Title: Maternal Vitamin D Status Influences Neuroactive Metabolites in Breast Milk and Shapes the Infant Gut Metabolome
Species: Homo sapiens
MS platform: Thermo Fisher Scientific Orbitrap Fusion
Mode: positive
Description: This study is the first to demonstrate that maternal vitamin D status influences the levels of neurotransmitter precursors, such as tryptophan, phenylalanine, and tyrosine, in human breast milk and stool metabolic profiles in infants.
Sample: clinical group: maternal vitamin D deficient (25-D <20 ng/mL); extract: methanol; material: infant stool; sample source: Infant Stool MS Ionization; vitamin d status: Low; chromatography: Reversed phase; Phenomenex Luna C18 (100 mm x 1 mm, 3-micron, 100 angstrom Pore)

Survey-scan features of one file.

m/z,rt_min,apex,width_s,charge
333.104,3.05,3.9e4,7,-
527.138,3.06,1.1e5,15,2
500.178,3.06,2.0e4,14,-
528.640,3.06,1.6e4,14,2
122.528,3.06,1.5e4,10,-
519.152,3.07,6.1e4,16,-
464.106,3.07,3.6e4,20,-
526.634,3.07,3.3e4,17,-
511.163,3.07,1.9e4,17,-
346.124,3.08,3.3e4,8,-
186.112,3.09,3.9e4,11,-
519.654,3.09,2.6e4,15,-
185.031,3.10,3.2e4,9,-
152.057,3.11,2.1e4,8,-
346.150,3.11,1.5e4,14,-
446.096,3.11,1.5e4,19,-
528.139,3.11,3.8e4,16,-
146.027,3.11,1.5e4,10,-
192.033,3.12,6.5e4,9,-
177.956,3.14,1.9e4,19,-
138.043,3.15,2.2e4,12,-
134.045,3.16,4.7e4,14,-
158.045,3.17,5.2e4,17,-
131.034,3.18,1.5e4,14,-
174.112,3.20,3.0e4,32,-
371.300,3.21,6.3e4,2,1
203.139,3.21,2.1e4,14,-
318.120,3.22,4.9e4,10,-
378.024,3.24,2.9e4,16,-
403.171,3.24,2.7e4,18,-
371.292,3.24,2.3e4,14,-
357.129,3.24,2.1e4,13,-
145.061,3.26,1.6e4,18,-
123.044,3.27,1.2e5,18,1
119.049,3.27,6.0e4,17,-
219.098,3.27,5.1e4,14,-
379.032,3.27,2.1e4,17,-
137.060,3.27,1.6e4,61,-
262.985,3.28,7.2e4,20,-
261.977,3.28,5.4e4,21,-
247.012,3.28,1.5e4,19,-
147.044,3.29,8.3e4,18,1
552.389,3.29,3.8e4,18,1
178.071,3.29,2.2e4,19,-
371.329,3.30,8.1e4,28,-
491.187,3.30,2.8e4,17,-
258.108,3.30,1.7e4,13,-
198.076,3.30,1.6e4,20,-
121.065,3.30,1.5e4,49,-
183.138,3.31,1.7e4,410,-
216.979,3.32,2.2e4,19,-
371.300,3.33,6.0e4,3,1
264.985,3.33,2.6e4,20,-
215.972,3.35,4.1e4,21,-
473.176,3.35,1.5e4,11,-
371.300,3.38,6.0e4,2,1
371.263,3.38,1.8e4,32,-
206.102,3.40,3.0e4,17,-
371.300,3.41,5.6e4,6,-
351.037,3.41,2.6e4,12,-
277.000,3.42,2.5e4,15,-
350.029,3.44,2.0e4,12,-
192.069,3.44,1.9e4,15,-
294.118,3.47,1.5e4,22,-
234.990,3.48,8.1e4,19,-
236.990,3.49,1.9e4,20,-
371.368,3.50,1.4e4,2,-
502.410,3.51,9.8e4,24,1
323.042,3.51,3.0e4,14,-
176.092,3.51,1.7e4,24,-
278.008,3.51,1.7e4,15,-
441.207,3.51,1.6e4,24,-
371.301,3.55,6.8e4,5,1
130.050,3.60,1.3e5,19,1
132.105,3.61,1.7e4,8,-
371.365,3.62,1.7e4,10,-
371.341,3.62,1.7e4,41,-
371.300,3.64,5.9e4,7,-
621.308,3.67,1.9e4,38,-
427.361,3.68,1.5e4,96,-
157.061,3.70,2.2e4,24,-
233.113,3.70,2.1e4,19,-
371.301,3.72,9.4e4,9,1
139.050,3.74,2.0e4,24,-
372.304,3.77,1.8e4,5,-
225.149,3.79,1.4e4,409,-
216.087,3.80,1.4e4,104,-
372.304,3.85,1.5e4,3,-
371.303,3.87,2.9e4,4,-
232.118,3.89,2.9e4,24,-
372.304,3.91,2.0e4,4,-
372.304,3.99,1.7e4,4,-
213.980,4.02,3.3e4,24,-
235.961,4.02,2.6e4,25,-
217.951,4.02,1.7e4,25,-
371.366,4.03,1.5e4,8,-
372.304,4.03,1.5e4,2,-
258.977,4.04,1.6e4,23,-
371.301,4.05,6.2e4,7,1
257.007,4.06,1.5e4,23,-
371.301,4.07,9.9e4,4,1
172.060,4.07,3.4e4,24,-
218.959,4.08,6.6e4,24,-
290.980,4.10,6.4e4,17,1
407.998,4.10,3.6e4,13,-
307.982,4.10,2.8e4,17,-
371.332,4.11,6.2e4,8,-
173.081,4.11,2.0e4,454,-
275.007,4.14,1.8e4,19,-
215.980,4.14,1.5e4,24,-
521.117,4.15,1.4e4,346,-
372.304,4.22,1.6e4,4,-
371.340,4.26,2.5e4,5,-
275.124,4.26,1.6e4,22,-
191.055,4.27,1.6e4,19,-
129.091,4.29,2.1e4,362,-
242.183,4.31,1.8e4,406,-
175.097,4.32,1.4e4,332,-
372.304,4.33,1.9e4,5,-
371.263,4.33,1.9e4,18,-
371.302,4.38,5.9e4,3,-
372.303,4.39,2.6e4,2,-
434.189,4.40,4.7e4,42,-
372.304,4.48,1.6e4,6,-
371.365,4.53,1.7e4,10,-
372.101,4.55,1.6e4,38,-
181.086,4.56,1.8e4,414,-
264.090,4.57,3.3e4,20,-
371.301,4.57,7.4e4,4,1
176.092,4.59,2.6e4,24,-
371.300,4.60,6.2e4,3,1
372.304,4.65,1.7e4,6,-
136.953,4.66,4.6e4,308,-
157.086,4.67,2.0e4,435,-
446.120,4.69,1.8e4,266,-
371.332,4.72,6.4e4,9,-
371.340,4.72,2.0e4,17,-
371.301,4.75,7.9e4,15,1
520.139,4.75,1.8e4,133,-
221.154,4.77,2.1e4,332,-
164.948,4.77,3.4e4,249,-
371.345,4.77,1.7e4,10,-
371.368,4.78,1.9e4,3,-
218.102,4.79,1.9e4,23,-
352.124,4.81,2.5e4,21,-
123.117,4.81,1.5e4,411,-
372.304,4.83,1.8e4,8,-
371.263,4.85,2.1e4,2,-
314.102,4.85,1.6e4,21,-
143.070,4.86,1.6e4,371,-
221.092,4.87,3.5e4,23,-
259.092,4.87,1.6e4,20,-
193.122,4.87,1.6e4,471,-
334.113,4.87,1.5e4,17,-
198.112,4.91,1.5e4,429,-
371.301,4.92,7.7e4,6,1
171.102,4.94,2.3e4,45,-
252.073,4.95,4.6e4,22,1
185.154,4.98,1.8e4,387,-
371.301,4.99,8.3e4,11,1
269.247,4.99,1.6e4,363,-
253.143,4.99,1.5e4,380,-
181.951,5.04,2.1e4,223,-
371.336,5.07,2.7e4,8,-
371.365,5.07,1.7e4,5,-
371.301,5.11,6.6e4,3,1
213.149,5.11,1.8e4,455,-
371.288,5.12,1.5e4,15,-
371.329,5.15,8.2e4,27,-
267.268,5.18,1.6e4,365,-
372.304,5.19,1.8e4,8,-
127.050,5.20,5.7e4,23,-
371.340,5.21,1.8e4,10,-
371.301,5.22,7.7e4,8,-
371.264,5.23,1.8e4,10,-
226.975,5.25,1.7e4,32,-
171.102,5.28,2.1e4,14,-
371.301,5.29,7.7e4,9,1
167.070,5.29,1.4e4,243,-
447.099,5.32,2.1e4,460,-
372.304,5.34,1.7e4,6,-
223.169,5.34,1.4e4,396,-
371.336,5.36,3.9e4,5,-
251.164,5.39,1.5e4,197,-
291.119,5.41,2.4e4,23,-
153.956,5.42,1.5e4,210,-
434.882,5.44,1.5e4,364,-
220.082,5.46,3.5e4,19,1
371.301,5.54,8.4e4,7,1
217.107,5.54,2.5e4,473,-
371.301,5.60,6.8e4,9,1
371.365,5.60,1.6e4,5,-
427.361,5.62,1.8e4,198,-
223.079,5.63,2.3e4,19,-
195.102,5.63,2.0e4,373,-
290.205,5.70,1.6e4,342,-
117.055,5.71,3.2e4,2,-
159.065,5.71,2.7e4,7,-
372.304,5.72,1.7e4,5,-
180.088,5.73,2.9e4,19,-
294.118,5.73,3.7e4,24,-
276.108,5.75,3.1e4,28,-
187.097,5.76,1.7e4,407,-
371.366,5.79,1.8e4,7,-
372.304,5.82,1.6e4,3,-
371.301,5.90,7.8e4,11,1
371.365,5.93,1.7e4,11,-
163.940,5.93,6.4e4,288,-
298.107,5.93,3.6e4,18,-
241.216,5.94,1.6e4,426,-
125.060,5.94,1.5e4,370,-
190.071,6.01,8.0e4,27,-
371.301,6.02,6.9e4,7,1
428.891,6.02,2.4e4,369,-
137.096,6.05,1.6e4,440,-
172.060,6.06,3.6e4,25,-
171.102,6.06,2.5e4,217,-
371.301,6.08,8.2e4,4,-
173.117,6.10,3.3e4,411,-
371.300,6.14,6.9e4,3,1
169.052,6.14,1.5e4,6,-
371.263,6.15,1.9e4,7,-
239.128,6.15,1.6e4,416,-
168.055,6.16,2.0e4,334,-
185.117,6.17,2.1e4,433,-
213.185,6.18,1.7e4,360,-
148.039,6.18,1.5e4,375,-
371.301,6.24,7.3e4,6,1
205.086,6.26,2.5e4,457,-
118.943,6.29,5.0e4,313,-
371.265,6.33,1.6e4,10,-
209.154,6.34,1.8e4,452,-
371.301,6.37,8.2e4,18,-
185.081,6.41,1.6e4,427,-
184.986,6.47,8.9e4,314,-
372.304,6.48,1.8e4,11,-
309.209,6.49,1.5e4,297,-
171.065,6.52,1.8e4,347,-
169.052,6.53,1.6e4,29,-
371.266,6.53,1.4e4,3,-
225.060,6.55,1.5e4,488,-
371.300,6.56,7.0e4,6,1
135.945,6.61,3.4e4,290,-
140.996,6.62,2.1e4,197,-
367.150,6.65,2.7e4,26,-
371.301,6.66,7.0e4,14,1
215.164,6.69,1.5e4,323,-
159.969,6.72,1.1e5,351,-
257.113,6.72,7.6e4,34,-
116.972,6.72,4.4e4,313,-
372.304,6.73,1.7e4,4,-
161.970,6.74,3.9e4,272,-
143.959,6.76,2.5e4,245,-
163.965,6.77,1.6e4,186,-
346.677,6.79,1.8e4,23,-
371.336,6.80,2.5e4,17,-
214.988,6.80,1.8e4,20,-
371.300,6.83,7.9e4,3,1
371.301,6.90,6.9e4,17,-
175.087,6.94,2.9e4,32,-
371.265,6.94,1.7e4,24,-
249.006,6.95,2.4e4,22,-
166.082,6.98,1.7e4,4,-
372.304,7.00,1.8e4,5,-
337.671,7.00,1.6e4,36,-
166.082,7.01,2.3e4,4,-
554.728,7.01,2.0e4,43,-
186.981,7.02,3.8e4,264,-
166.090,7.07,2.2e4,15,-
210.076,7.07,2.2e4,29,-
103.054,7.09,5.6e4,24,-
168.093,7.09,1.6e4,20,-
371.265,7.11,1.5e4,11,-
536.394,7.11,3.4e4,23,-
182.081,7.11,2.5e4,31,-
372.304,7.11,1.7e4,3,-
149.060,7.12,4.2e4,28,-
371.300,7.14,6.6e4,6,1
182.067,7.17,5.5e4,23,-
131.049,7.17,2.9e4,22,-
181.059,7.19,1.7e4,24,-
166.090,7.22,2.1e4,12,-
371.366,7.28,1.8e4,15,-
371.301,7.30,7.2e4,10,1
118.967,7.31,1.8e4,264,-
371.264,7.41,1.4e4,9,-
308.211,7.42,1.5e4,244,-
371.301,7.44,7.1e4,7,-
372.304,7.50,1.7e4,8,-
151.075,7.50,1.5e4,380,-
371.301,7.58,7.6e4,11,-
137.046,7.60,1.7e4,24,-
331.156,7.60,1.5e4,19,-
139.963,7.62,1.9e4,323,-
372.304,7.64,1.6e4,6,-
282.976,7.66,1.8e4,20,-
199.133,7.69,1.6e4,390,-
199.046,7.71,1.9e4,19,-
372.304,7.72,1.7e4,5,-
371.292,7.79,1.6e4,6,-
247.129,7.79,6.3e4,23,-
371.301,7.83,7.1e4,13,-
371.266,7.85,1.7e4,11,-
371.301,7.88,7.2e4,12,1
211.169,7.89,1.5e4,436,-
372.304,7.91,1.6e4,2,-
371.369,7.93,1.5e4,5,-
372.304,7.97,1.7e4,7,-
371.263,7.98,1.5e4,6,-
372.304,8.05,1.5e4,2,-
279.101,8.06,5.2e4,20,-
371.301,8.12,6.3e4,5,-
460.363,8.15,1.7e4,321,-
371.300,8.20,6.9e4,7,-
371.263,8.39,1.6e4,21,-
371.301,8.40,7.1e4,15,1
347.169,8.42,7.1e4,12,2
627.251,8.43,2.1e4,7,3
338.163,8.44,6.2e4,13,2
190.107,8.44,6.0e4,18,1
539.231,8.44,1.5e4,15,-
374.128,8.45,1.7e4,11,-
645.223,8.49,2.9e4,12,3
371.337,8.49,2.8e4,11,-
371.329,8.52,6.7e4,38,-
371.364,8.56,1.7e4,18,-
372.304,8.58,1.7e4,6,-
372.304,8.61,1.7e4,4,-
493.214,8.62,2.0e4,14,-
131.082,8.65,7.5e4,154,-
372.304,8.68,1.8e4,3,-
371.264,8.69,1.7e4,3,-
371.344,8.71,1.7e4,13,-
372.304,8.76,1.5e4,5,-
173.128,8.78,2.2e4,14,-
371.365,8.81,1.7e4,9,-
372.304,8.81,1.6e4,3,-
133.076,8.86,2.0e4,13,-
371.301,8.87,7.0e4,16,1
100.039,8.90,1.5e4,141,-
147.076,8.92,2.3e4,164,-
129.055,8.93,1.3e5,18,-
441.700,8.97,1.5e4,11,2
371.301,8.99,6.8e4,9,-
612.260,8.99,3.2e4,10,2
129.066,9.00,2.4e4,151,-
276.108,9.03,2.1e4,11,-
642.762,9.08,4.7e4,13,-
371.300,9.09,6.1e4,5,1
280.137,9.09,1.5e4,20,-
371.263,9.10,1.7e4,5,-
643.264,9.10,3.2e4,10,-
371.301,9.12,6.7e4,6,-
171.102,9.12,1.9e4,65,-
279.134,9.15,9.1e4,20,-
371.329,9.15,5.4e4,4,-
204.087,9.15,2.7e4,15,-
561.736,9.17,6.6e4,12,1
371.329,9.19,6.9e4,45,-
440.698,9.21,5.7e4,10,2
562.238,9.21,3.2e4,14,-
180.096,9.23,1.8e4,107,-
137.082,9.24,1.9e4,123,-
129.055,9.27,1.2e5,7,-
371.332,9.27,5.2e4,10,-
243.183,9.27,2.2e4,9,-
371.344,9.27,1.6e4,22,-
649.895,9.29,2.1e4,9,-
197.103,9.32,5.2e4,147,-
371.301,9.32,7.2e4,8,1
371.369,9.34,1.5e4,8,-
311.124,9.35,4.6e4,10,-
372.304,9.37,1.8e4,8,-
129.055,9.39,1.2e5,7,-
131.974,9.39,5.5e4,462,-
371.301,9.42,6.5e4,4,-
216.123,9.42,1.7e4,198,-
217.107,9.47,1.7e4,2,-
371.263,9.48,1.7e4,17,-
129.055,9.49,1.2e5,11,-
371.332,9.49,4.8e4,11,-
283.075,9.52,1.6e4,9,-
414.357,9.53,1.8e4,96,-
217.107,9.54,1.8e4,7,-
613.263,9.55,2.7e4,9,2
371.301,9.57,6.8e4,14,1
371.364,9.59,1.6e4,11,-
217.107,9.62,1.8e4,18,-
372.304,9.62,1.6e4,9,-
129.055,9.63,1.3e5,7,-
583.186,9.63,3.9e4,11,-
511.628,9.63,2.8e4,11,2
481.109,9.65,6.4e4,12,2
565.175,9.65,1.9e4,11,-
490.114,9.65,7.1e4,13,-
491.115,9.65,5.0e4,13,2
492.112,9.65,2.3e4,10,2
552.262,9.65,1.8e4,10,-
229.155,9.67,1.0e5,23,1
473.123,9.67,3.3e4,12,2
